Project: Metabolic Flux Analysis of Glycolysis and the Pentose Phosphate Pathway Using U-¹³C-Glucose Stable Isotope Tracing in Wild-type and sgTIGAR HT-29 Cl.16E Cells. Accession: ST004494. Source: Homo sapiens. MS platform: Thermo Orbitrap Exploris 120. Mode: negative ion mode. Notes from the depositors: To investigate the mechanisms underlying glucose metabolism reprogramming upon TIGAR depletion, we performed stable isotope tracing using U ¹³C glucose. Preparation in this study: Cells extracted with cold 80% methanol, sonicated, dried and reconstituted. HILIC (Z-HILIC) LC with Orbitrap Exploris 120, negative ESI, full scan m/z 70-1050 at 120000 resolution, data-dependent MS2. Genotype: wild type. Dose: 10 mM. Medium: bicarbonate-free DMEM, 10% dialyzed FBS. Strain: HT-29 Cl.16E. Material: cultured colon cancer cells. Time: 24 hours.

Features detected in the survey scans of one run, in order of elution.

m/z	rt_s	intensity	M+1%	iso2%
387.0409	251	1.7e6	-	-
990.5656	251	1.6e6	-	-
291.0074	251	1.5e6	-	-
455.0135	251	1.1e6	-	-
468.0453	251	7.6e5	-	-
386.0419	251	7.2e5	-	-
997.1188	251	6.8e5	-	-
305.0328	251	2.0e6	-	-
1031.5672	251	1.3e6	108	-
198.9755	251	1.2e6	-	-
446.9817	251	9.1e5	-	-
156.0278	251	7.2e5	-	-
991.0670	251	6.4e5	-	-
203.0741	251	1.3e6	-	-
120.0553	251	9.7e5	-	-
485.0032	251	8.9e5	-	-
202.0583	251	5.9e5	-	-
364.9789	252	1.8e6	-	-
701.0226	252	1.5e6	-	-
137.7588	252	7.3e5	-	-
96.7568	252	6.2e5	-	-
982.0467	252	6.1e5	-	-
921.0481	252	1.2e6	-	-
306.0206	252	1.0e6	-	-
142.0185	252	8.6e5	-	-
985.2321	252	6.3e5	-	-
97.7837	252	5.8e5	-	-
636.0433	252	2.0e6	-	-
537.0168	252	1.6e6	-	-
106.7838	252	1.5e6	-	-
619.0194	252	1.2e6	-	-
932.5288	252	9.5e5	-	-
118.0521	252	6.9e5	-	-
373.0105	253	1.7e6	-	-
607.2905	253	1.1e6	-	-
88.6722	253	8.3e5	-	-
97.6723	253	2.0e6	-	-
973.5294	253	1.5e6	-	-
800.0493	253	1.3e6	-	-
891.5255	253	7.6e5	-	-
291.0075	253	1.4e6	-	-
610.9877	253	1.1e6	-	-
1003.5521	253	1.1e6	-	-
216.0181	253	9.4e5	-	-
528.9846	253	9.2e5	-	-
76.2561	253	8.5e5	-	-
79.5607	254	2.0e6	-	-
390.0336	254	1.3e6	-	-
607.3008	254	8.7e5	-	-
1043.5518	254	1.4e6	168	-
732.0165	254	6.5e5	-	-
633.0007	254	1.8e6	-	-
1014.5305	254	1.4e6	-	-
985.2700	254	5.5e5	-	-
79.5607	255	1.9e6	-	-
117.2580	255	5.9e5	-	-
715.0795	255	1.4e6	-	-
387.0040	255	9.0e5	-	-
158.2598	255	5.7e5	-	-
472.0371	255	1.3e6	-	-
879.5459	255	1.0e6	-	-
921.0482	255	1.0e6	-	-
447.0349	255	8.4e5	-	-
119.0543	255	7.5e5	-	-
783.0262	255	7.4e5	-	-
891.0253	256	1.7e6	-	-
904.0090	256	1.4e6	-	-
455.0634	256	5.4e5	-	-
657.9998	257	1.0e6	-	-
1003.5529	257	9.3e5	-	-
1045.0548	257	6.7e5	-	-
591.0245	257	1.1e6	-	-
76.2561	257	5.8e5	-	-
932.0265	258	1.9e6	-	-
469.0507	258	1.4e6	-	-
650.0131	258	8.7e5	-	-
283.0284	258	6.9e5	-	-
974.0305	258	7.4e5	-	-
990.0232	258	4.7e5	-	-
846.0399	258	1.6e6	-	-
272.0186	258	8.7e5	-	-
772.9970	258	7.6e5	-	-
986.0116	259	1.5e6	-	-
822.0061	259	1.5e6	-	-
813.0154	259	1.1e6	-	-
928.0428	259	8.2e5	-	-
209.0044	259	4.6e5	-	-
119.0543	259	4.4e5	-	-
305.0138	259	1.6e6	-	-
740.0030	259	1.2e6	-	-
82.0035	259	5.4e5	-	-
419.0627	259	4.9e5	-	-
895.0182	260	1.0e6	-	-
263.0125	260	8.5e5	-	-
575.9968	260	5.6e5	-	-
143.0233	260	4.4e5	-	-
492.9903	260	1.5e6	-	-
469.0505	260	9.5e5	-	-
306.0205	260	5.2e5	-	-
693.0758	260	4.1e5	-	-
783.0257	260	3.4e5	-	-
814.0187	260	4.1e5	-	-
509.0216	261	1.7e6	-	-
201.0575	261	5.6e5	-	-
249.1198	261	4.6e5	-	-
469.0010	261	3.8e5	-	-
410.9873	261	1.3e6	-	-
427.0187	261	1.3e6	-	-
944.5086	261	6.5e5	-	-
977.0211	261	5.7e5	-	-
173.0535	261	3.8e5	-	-
283.0285	261	6.3e5	-	-
493.9937	261	3.7e5	-	-
485.0032	262	1.3e6	-	-
447.0348	262	8.0e5	-	-
933.0287	262	5.6e5	-	-
714.9970	262	4.7e5	-	-
938.0813	262	3.5e5	-	-
775.0790	262	3.1e5	-	-
862.0039	262	1.1e6	57	-
1026.0099	262	8.8e5	-	-
985.5103	262	7.1e5	-	-
472.0036	262	6.5e5	-	-
903.5068	262	7.6e5	-	-
914.9862	262	7.4e5	-	-
873.9849	262	6.4e5	-	-
447.0666	262	5.6e5	-	-
328.9844	262	5.1e5	-	-
987.0144	262	4.1e5	-	-
114.0561	262	4.0e5	-	-
76.2561	262	3.4e5	-	-
1045.0552	262	3.3e5	-	-
100.3346	262	2.1e5	-	-
341.1088	263	1.5e6	-	-
246.0417	263	1.3e6	-	-
403.0000	263	8.5e5	-	-
141.0228	263	5.9e5	-	-
130.0874	263	5.2e5	-	-
833.4846	263	3.7e5	-	-
235.9737	263	2.3e5	-	-
996.9895	263	6.1e5	-	-
305.0127	263	6.0e5	-	-
1026.5114	263	5.5e5	-	-
1037.9906	263	5.2e5	-	-
915.4874	263	3.1e5	-	-
800.0157	263	2.1e5	-	-
423.1120	263	4.3e5	-	-
891.5248	263	2.9e5	-	-
510.0250	263	2.7e5	-	-
446.9816	263	2.6e5	-	-
140.9735	263	2.4e5	-	-
937.0008	263	2.4e5	-	-
651.0094	263	2.1e5	-	-
944.0072	263	1.2e6	-	-
345.0155	263	1.1e6	-	-
955.9876	263	6.7e5	-	-
738.0599	263	3.6e5	-	-
918.9796	263	3.5e5	-	-
529.0380	263	2.9e5	-	-
780.0009	264	9.8e5	-	-
821.5041	264	3.5e5	-	-
134.0472	264	3.4e5	-	-
320.9969	264	3.3e5	-	-
997.4909	264	2.4e5	-	-
860.9953	264	2.4e5	-	-
187.0976	264	2.3e5	-	-
201.0255	264	1.2e6	-	-
832.9833	264	6.9e5	-	-
590.9675	264	2.3e5	-	-
778.9920	264	3.0e5	-	-
874.4860	265	4.1e5	-	-
203.0232	265	3.1e5	-	-
164.0387	265	1.1e6	-	-
305.0135	265	4.0e5	-	-
820.0633	265	3.4e5	-	-
968.4696	265	2.5e5	-	-
1008.9697	265	7.2e5	-	-
926.9668	265	7.1e5	-	-
554.0070	265	6.7e5	-	-
116.0717	265	3.6e5	-	-
885.9653	265	3.6e5	-	-
956.4884	265	2.6e5	-	-
754.9735	266	4.1e5	-	-
656.0570	266	3.6e5	-	-
574.0538	266	3.3e5	-	-
791.9819	266	8.1e5	13	-
750.9802	266	5.8e5	49	-
492.0510	266	4.7e5	-	-
709.9785	266	2.7e5	-	-
927.4683	266	2.7e5	76	-
783.0258	266	2.6e5	-	-
127.0013	266	4.7e5	-	-
718.0130	266	4.3e5	-	-
979.9488	266	2.5e5	64	-
836.9766	267	4.1e5	-	-
99.0064	267	3.7e5	-	-
803.9625	267	3.3e5	54	-
762.9607	267	3.0e5	-	-
201.0255	267	1.2e6	-	-
168.9893	267	6.9e5	-	-
